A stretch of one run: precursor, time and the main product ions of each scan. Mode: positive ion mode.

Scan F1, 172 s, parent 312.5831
149.0569 999
155.0700 96
181.0459 378
211.0715 160
223.0736 194
237.0867 437
251.0817 111
261.1354 85
279.1385 301
297.1495 272

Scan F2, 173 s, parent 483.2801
89.0541 999
133.0816 965
144.0746 595
155.0954 260
166.0885 566
177.1094 366
188.1027 452
210.1141 181
221.1367 233
481.2466 379

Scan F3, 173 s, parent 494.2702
89.0542 30
151.0361 236
185.0776 75
295.0821 32
297.1491 30
313.0914 64
491.2632 106
491.7676 41
492.2788 25
494.2708 999

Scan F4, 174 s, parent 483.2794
89.0561 690
133.0825 885
144.0759 314
166.0891 999
177.1095 443
188.1025 675
232.1286 390
481.2427 514
481.2740 397
483.2726 627

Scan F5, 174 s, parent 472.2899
89.0570 915
102.0629 249
133.0823 999
155.0981 482
177.1091 899
199.1232 283
221.1408 205
243.1514 177
265.1617 171
469.2756 258

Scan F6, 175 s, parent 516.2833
89.0545 38
133.0832 40
166.0900 30
191.1387 21
209.1508 21
505.2904 31
505.7913 29
513.2777 82
513.7776 46
516.2830 999

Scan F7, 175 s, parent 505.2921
89.0546 999
126.1250 503
133.0834 981
144.0724 516
163.0746 316
166.0870 745
177.1105 476
188.0995 463
210.1162 733
232.1291 214

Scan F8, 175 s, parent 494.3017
89.0560 798
102.0632 303
131.0678 299
133.0811 999
155.0964 943
177.1094 943
199.1223 484
221.1389 527
233.0775 712
491.2601 326

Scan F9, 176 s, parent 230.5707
105.0291 999
149.0578 237
150.0635 131
163.0262 143
178.9998 197
181.0352 123
197.0117 413
207.0535 135
215.0200 447
225.0638 276

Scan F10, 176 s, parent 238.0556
105.0284 999
106.0328 80
149.0566 565
150.0593 46
194.9734 120
200.9887 46
211.0936 73
212.9822 127
220.9871 84

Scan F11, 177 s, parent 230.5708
105.0292 999
149.0567 232
160.9889 194
163.0245 141
178.9993 238
181.0385 133
197.0093 362
207.0536 198
215.0213 403
225.0626 195

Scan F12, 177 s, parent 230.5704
105.0290 999
145.0121 114
149.0571 125
160.9888 123
163.0282 111
178.9989 158
197.0095 277
207.0519 137
215.0213 381
225.0640 115

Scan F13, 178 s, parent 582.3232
89.0543 26
133.0829 52
177.1101 23
188.1013 22
254.1388 17
476.1519 28
579.3099 48
579.8304 46
580.3502 28
582.3223 999

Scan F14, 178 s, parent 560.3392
89.0549 598
124.0767 127
133.0824 999
155.0964 259
177.1089 464
199.1257 262
221.1408 177
243.1488 130
349.1719 117
351.1762 206

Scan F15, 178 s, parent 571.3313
89.0544 568
133.0820 689
144.0740 300
166.0876 456
177.1105 344
188.1012 484
210.1159 664
221.1352 243
232.1293 337
365.1353 999

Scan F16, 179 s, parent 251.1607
119.0820 73
122.0989 81
125.0977 68
164.1102 89
194.0570 78
215.1166 89
229.0704 112
245.1147 73
247.0818 81
251.1614 999

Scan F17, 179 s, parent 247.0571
151.1095 60
161.0509 60
164.0573 69
168.0571 67
173.0988 54
182.1213 52
192.0524 64
197.0275 58
236.0821 56
247.0580 999

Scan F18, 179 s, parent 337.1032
105.0301 13
165.0130 9
230.0671 11
233.1225 9
248.1223 9
249.0333 9
252.1080 10
271.1212 11
335.1809 201
337.1058 999

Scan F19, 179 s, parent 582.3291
89.0542 361
124.0768 98
133.0826 497
155.0975 150
164.0995 100
177.1099 245
199.1259 95
221.1371 341
579.3038 133
582.3224 999

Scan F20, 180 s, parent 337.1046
244.1166 10
335.1821 220
337.1046 999

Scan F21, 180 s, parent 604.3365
80.0492 58
89.0542 106
124.0744 61
133.0819 234
177.1104 228
199.1240 124
221.1355 70
365.1411 61
601.3320 75
604.3363 999

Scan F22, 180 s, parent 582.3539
89.0551 426
111.0749 295
124.0753 540
133.0818 895
155.0949 322
177.1106 999
265.1634 377
337.1028 895
338.1043 382
579.3216 382

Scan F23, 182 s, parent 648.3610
89.0551 65
133.0817 161
177.1117 61
337.1067 646
338.1113 64
586.6023 35
645.3496 74
645.8781 58
646.3777 49
648.3618 999

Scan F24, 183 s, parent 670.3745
89.0549 53
133.0872 51
155.0944 39
575.6224 40
615.2186 38
659.3746 41
667.3615 57
667.8957 145
668.4146 56
670.3771 999

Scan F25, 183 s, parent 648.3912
89.0563 55
133.0839 122
221.1348 58
243.1525 52
337.1039 999
338.1085 99
489.5945 65
645.3362 57
645.3735 49
645.8774 58

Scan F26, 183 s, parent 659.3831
89.0529 152
133.0839 207
144.0750 104
166.0863 193
181.0472 999
187.1101 159
188.1048 116
281.1472 118
343.1055 161
656.3414 137

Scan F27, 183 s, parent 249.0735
105.0307 123
129.0491 999
161.0602 86
175.0663 78
191.0800 119
207.9751 131
213.0761 123
215.0621 106
233.2308 102
249.0734 696

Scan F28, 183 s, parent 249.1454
129.0503 121
173.1043 22
200.0621 14
209.0645 17
214.0182 20
220.0876 15
225.0851 18
231.1733 17
247.0360 17
249.1465 999

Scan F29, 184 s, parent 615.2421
305.1374 34
363.1933 36
374.9779 31
377.1859 42
487.1871 30
524.1038 30
607.3347 40
612.3386 36
613.2903 50
615.2413 999

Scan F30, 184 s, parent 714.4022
129.0631 83
181.0523 85
193.1236 100
389.2326 104
397.1820 97
534.2969 87
711.9350 128
712.3815 120
712.4214 99
714.4018 999

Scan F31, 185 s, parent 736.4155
85.0296 141
131.0853 191
133.0825 172
268.1586 162
576.6671 137
584.6127 150
611.2552 137
733.4030 137
734.4329 153
736.4156 999

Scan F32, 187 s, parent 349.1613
147.1125 113
189.1500 98
246.0227 113
247.1232 110
247.9255 86
270.1953 86
326.1419 95
347.1462 119
347.2010 98
349.1664 999

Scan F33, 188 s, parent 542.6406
89.0539 254
115.0755 170
133.0824 190
210.1117 277
233.0799 190
247.0879 174
337.1050 999
540.6224 177
540.9645 311
542.6365 598

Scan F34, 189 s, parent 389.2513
165.1310 30
191.0726 30
233.0766 36
333.1723 39
337.1010 65
351.1172 58
369.1357 58
379.2120 35
387.1653 50
389.2520 999

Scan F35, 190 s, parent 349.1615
183.0983 16
207.0918 17
251.0382 23
291.9956 17
310.0633 19
330.1300 20
334.2415 17
347.1461 49
347.1854 76
349.1625 999

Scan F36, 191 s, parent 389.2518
123.0421 61
125.0540 51
125.0932 57
143.0886 54
249.0858 49
333.1711 73
352.2515 51
387.1729 113
387.2122 109
389.2516 999

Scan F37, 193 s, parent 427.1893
125.0871 89
137.0933 116
249.1451 93
265.1421 102
273.0684 139
307.1206 107
339.1105 93
355.9002 82
425.2181 398
427.1918 999

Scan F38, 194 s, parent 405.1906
105.0333 91
217.1114 155
227.1220 230
233.0854 162
235.1324 102
245.1392 106
246.9454 93
403.1708 124
403.2095 106
405.1891 999

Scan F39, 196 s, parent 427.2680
149.0106 34
165.0878 47
209.1450 53
248.8988 46
280.1107 39
318.0883 35
351.1773 38
351.2168 34
425.2516 155
427.2677 999

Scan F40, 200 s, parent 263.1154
261.1086 999
263.1163 317

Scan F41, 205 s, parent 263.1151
261.1096 999
263.1142 266

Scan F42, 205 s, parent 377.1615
197.0823 67
258.1006 999
259.1030 60
295.0849 52

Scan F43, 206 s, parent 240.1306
105.0290 198
117.0870 115
163.0728 999
164.0762 79

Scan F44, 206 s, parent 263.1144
261.1098 999
263.1144 304

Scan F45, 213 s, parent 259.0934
137.0544 9
259.0941 999

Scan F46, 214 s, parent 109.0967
77.9928 49
81.0656 115
86.9996 53
96.0059 178
109.0976 999

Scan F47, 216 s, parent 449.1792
133.0608 63
209.0752 29
241.1425 46
259.1526 31
283.0262 25
290.9994 26
429.2521 55
447.2328 77
447.2702 47
449.1793 999

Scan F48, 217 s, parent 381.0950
93.0635 69
119.0822 71
163.0727 73
201.1147 82
233.0790 235
234.0795 166
330.2043 71
345.2569 75
379.1985 180
381.0950 999

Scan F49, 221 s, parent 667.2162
337.1048 571
338.1082 105
353.1001 999
354.1016 250
355.1047 51

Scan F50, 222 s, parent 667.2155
337.1054 495
338.1076 107
353.0990 999
354.1032 280
665.3051 41
665.3693 49

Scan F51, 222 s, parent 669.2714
227.1464 84
337.1049 405
353.0990 894
354.1007 142
550.2235 72
609.2488 319
610.2539 178
667.2700 72
667.3278 121
669.2723 999

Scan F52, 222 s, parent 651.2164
335.2289 67
337.1027 999
338.1077 265
339.1150 47
649.3533 61

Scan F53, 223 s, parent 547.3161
157.0835 106
227.1268 164
233.0781 211
245.1389 143
337.1052 999
338.1057 225
359.2155 148
373.2258 110
545.2366 115
545.3350 319

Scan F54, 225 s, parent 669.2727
337.1042 303
337.1944 26
338.1077 72
353.1000 237
354.1052 44
549.2313 55
550.2410 29
609.2527 142
610.2596 35
669.2720 999

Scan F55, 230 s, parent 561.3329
227.1287 447
277.1777 287
321.1812 298
355.2119 347
383.2129 320
387.2338 261
401.2124 481
543.3281 477
559.3223 611
561.3411 999

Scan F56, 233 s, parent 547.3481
233.0774 747
335.0939 753
336.0954 388
337.1057 999
338.1102 372
369.2234 369
387.2390 794
529.3318 583
545.3486 690
547.3557 526

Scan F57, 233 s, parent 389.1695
97.0977 140
193.0315 76
219.0661 78
237.0609 89
241.1188 100
287.0976 78
329.1462 221
334.1273 105
387.1739 259
389.1669 999

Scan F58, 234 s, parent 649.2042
307.1871 49
335.0877 148
335.2192 176
337.1046 999
338.1067 112
647.3729 79

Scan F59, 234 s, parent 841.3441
213.1261 25
357.1868 24
531.2557 28
601.2648 24
721.3047 129
722.3074 42
781.3254 290
782.3252 86
783.3361 31
841.3453 999

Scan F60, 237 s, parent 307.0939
131.9694 49
139.0710 53
145.1158 49
167.1014 58
175.0283 49
227.0602 56
263.0808 99
287.9234 58
305.1669 68
307.0927 999

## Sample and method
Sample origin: Homo sapiens
MS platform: maXis
Study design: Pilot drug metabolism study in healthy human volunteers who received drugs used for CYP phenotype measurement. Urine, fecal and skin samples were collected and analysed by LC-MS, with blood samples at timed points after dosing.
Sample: material: skin; clinical group: healthy
Project: DrugMetabolism
Keywords: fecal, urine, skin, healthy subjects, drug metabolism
